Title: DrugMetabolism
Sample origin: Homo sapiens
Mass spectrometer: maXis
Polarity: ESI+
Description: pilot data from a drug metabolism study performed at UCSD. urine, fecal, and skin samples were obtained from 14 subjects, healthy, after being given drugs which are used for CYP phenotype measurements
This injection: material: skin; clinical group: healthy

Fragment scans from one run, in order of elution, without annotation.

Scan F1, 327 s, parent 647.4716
idx;m/e;norm. int.
1;108.0800;14
2;117.0863;27
3;133.0833;13
4;175.1286;18
5;177.1111;13
6;337.1033;40
7;567.4445;20
8;645.4281;12
9;645.4589;11
10;647.4698;999

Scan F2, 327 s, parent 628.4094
idx;m/e;norm. int.
1;89.0529;111
2;133.0818;141
3;177.1089;83
4;545.4034;390
5;546.4086;121
6;625.4887;58
7;626.3448;42
8;626.4332;68
9;626.4872;49
10;628.4098;999

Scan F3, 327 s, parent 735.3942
idx;m/e;norm. int.
1;89.0522;28
2;261.1090;27
3;309.2796;32
4;615.4466;45
5;656.4981;32
6;714.1050;36
7;731.4937;40
8;732.5244;38
9;733.4973;29
10;735.3922;999

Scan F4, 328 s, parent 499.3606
idx;m/e;norm. int.
1;125.0942;21
2;245.1304;30
3;313.2742;27
4;441.2160;20
5;483.3604;21
6;496.3166;25
7;496.3601;33
8;497.2792;186
9;497.3615;316
10;499.3611;999

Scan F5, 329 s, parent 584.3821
idx;m/e;norm. int.
1;87.0397;28
2;89.0549;72
3;133.0820;46
4;177.1118;54
5;546.3486;27
6;581.3687;28
7;581.4616;73
8;581.9050;35
9;582.3956;60
10;584.3807;999

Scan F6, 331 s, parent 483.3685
idx;m/e;norm. int.
1;125.0924;46
2;481.3505;999
3;483.3685;725

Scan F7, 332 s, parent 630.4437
idx;m/e;norm. int.
1;81.0249;460
2;117.0864;951
3;157.0999;419
4;175.1298;750
5;186.1214;852
6;215.1424;726
7;233.1785;419
8;244.1660;999
9;273.1830;488
10;628.4540;440

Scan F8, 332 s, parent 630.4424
idx;m/e;norm. int.
1;81.0257;227
2;117.0861;562
3;175.1295;523
4;186.1213;999
5;215.1414;544
6;233.1702;269
7;244.1646;396
8;273.1848;246
9;447.2901;222
10;627.4191;224

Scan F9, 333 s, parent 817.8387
idx;m/e;norm. int.
1;133.0838;64
2;177.1124;63
3;337.2619;52
4;815.2347;56
5;815.4853;50
6;815.5352;125
7;815.7455;52
8;815.8572;183
9;816.1855;160
10;817.8398;999

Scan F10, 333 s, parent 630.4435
idx;m/e;norm. int.
1;81.0247;288
2;117.0863;492
3;175.1314;437
4;186.1219;999
5;215.1445;825
6;233.1718;274
7;244.1652;322
8;273.1855;373
9;447.2933;285
10;627.4544;360

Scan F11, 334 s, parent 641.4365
idx;m/e;norm. int.
1;99.0774;41
2;108.0788;34
3;117.0871;135
4;325.1964;82
5;337.0991;38
6;453.3662;41
7;638.3442;39
8;638.6060;34
9;639.4584;79
10;641.4355;999

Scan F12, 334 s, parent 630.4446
idx;m/e;norm. int.
1;115.0721;999
2;117.0859;626
3;175.1284;538
4;185.1140;504
5;186.1230;607
6;214.1383;369
7;215.1402;544
8;329.1952;373
9;627.4579;725
10;628.3945;340

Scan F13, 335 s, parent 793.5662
idx;m/e;norm. int.
1;133.0819;19
2;184.0700;23
3;449.3242;18
4;789.4932;25
5;789.5715;32
6;790.4617;19
7;790.5756;51
8;791.5126;33
9;791.5540;34
10;793.5632;999

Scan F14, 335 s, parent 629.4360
idx;m/e;norm. int.
1;115.0693;719
2;117.0840;201
3;156.0909;205
4;185.1138;654
5;186.1199;232
6;214.1361;379
7;503.3151;220
8;626.3989;256
9;627.4009;999
10;627.9092;419

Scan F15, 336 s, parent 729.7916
idx;m/e;norm. int.
1;89.0530;258
2;117.0859;174
3;133.0805;253
4;177.1087;206
5;221.1374;188
6;227.1258;203
7;727.5565;172
8;727.8071;265
9;728.1358;326
10;729.7900;999

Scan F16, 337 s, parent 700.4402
idx;m/e;norm. int.
1;133.0831;149
2;166.0916;51
3;177.1106;78
4;254.1409;60
5;276.1548;66
6;697.4730;83
7;698.3857;59
8;698.4613;234
9;698.7846;204
10;700.4387;999

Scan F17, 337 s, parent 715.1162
idx;m/e;norm. int.
1;133.0815;116
2;144.0721;142
3;417.2227;115
4;685.4442;256
5;685.9423;148
6;686.4418;124
7;711.5413;113
8;713.1284;212
9;713.4695;121
10;715.1104;999

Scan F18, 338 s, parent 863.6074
idx;m/e;norm. int.
1;177.1060;14
2;812.8253;18
3;859.6066;14
4;860.0189;14
5;860.0475;19
6;860.6495;14
7;860.8848;18
8;861.5518;49
9;861.8525;15
10;863.6049;999

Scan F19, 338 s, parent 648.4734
idx;m/e;norm. int.
1;117.0860;699
2;133.0822;277
3;137.1015;205
4;175.1307;778
5;233.1726;294
6;278.9875;283
7;291.2135;198
8;337.1035;999
9;619.4068;257
10;646.3894;208

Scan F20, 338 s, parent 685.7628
idx;m/e;norm. int.
1;89.0550;85
2;131.0663;65
3;133.0825;128
4;177.1125;79
5;336.2537;61
6;683.4393;131
7;683.5164;150
8;683.7734;170
9;684.1213;105
10;685.7646;999

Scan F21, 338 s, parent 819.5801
idx;m/e;norm. int.
1;133.0811;21
2;798.6136;13
3;815.5643;12
4;815.6371;17
5;816.5083;22
6;816.6146;12
7;817.5045;31
8;817.5640;24
9;818.0164;16
10;819.5809;999

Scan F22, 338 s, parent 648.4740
idx;m/e;norm. int.
1;99.0739;184
2;108.0801;440
3;117.0858;731
4;137.1010;568
5;166.1236;277
6;175.1293;788
7;195.1448;161
8;204.1529;212
9;233.1741;480
10;337.1036;999

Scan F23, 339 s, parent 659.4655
idx;m/e;norm. int.
1;117.0873;249
2;186.1212;293
3;215.1414;233
4;233.1736;200
5;656.0822;675
6;656.4133;999
7;656.7443;390
8;657.0833;311
9;657.4456;183
10;657.4860;179

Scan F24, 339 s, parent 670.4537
idx;m/e;norm. int.
1;108.0822;29
2;186.1210;55
3;188.0988;27
4;224.1672;27
5;667.4517;77
6;667.4856;56
7;667.5197;56
8;667.7911;41
9;668.4520;50
10;670.4551;999

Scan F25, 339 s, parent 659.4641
idx;m/e;norm. int.
1;117.0861;605
2;175.1314;521
3;186.1207;945
4;215.1425;647
5;244.1664;517
6;401.2156;482
7;656.0803;993
8;656.4118;999
9;656.7492;894
10;657.0834;497

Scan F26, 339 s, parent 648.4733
idx;m/e;norm. int.
1;108.0811;738
2;115.0700;297
3;117.0862;799
4;137.1031;523
5;166.1246;384
6;175.1295;881
7;204.1526;438
8;233.1726;554
9;291.2144;306
10;337.1030;999

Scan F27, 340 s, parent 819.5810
idx;m/e;norm. int.
1;133.0810;20
2;231.2037;18
3;815.5002;26
4;815.5791;25
5;815.6085;29
6;816.4935;19
7;816.5613;36
8;817.0160;18
9;817.5413;53
10;819.5811;999

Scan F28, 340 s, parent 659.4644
idx;m/e;norm. int.
1;117.0873;869
2;157.0993;542
3;175.1299;325
4;186.1210;999
5;215.1429;737
6;233.1715;368
7;244.1641;588
8;273.1868;409
9;656.4180;410
10;657.4722;343

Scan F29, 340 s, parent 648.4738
idx;m/e;norm. int.
1;108.0812;451
2;115.0696;303
3;117.0858;910
4;137.1031;363
5;166.1244;344
6;175.1304;999
7;204.1516;390
8;233.1728;671
9;262.1964;278
10;337.1039;846

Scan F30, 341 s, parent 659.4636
idx;m/e;norm. int.
1;115.0694;371
2;117.0849;494
3;185.1118;340
4;186.1216;928
5;215.1443;999
6;243.1553;448
7;244.1628;466
8;273.1843;360
9;621.4207;379
10;657.4952;435
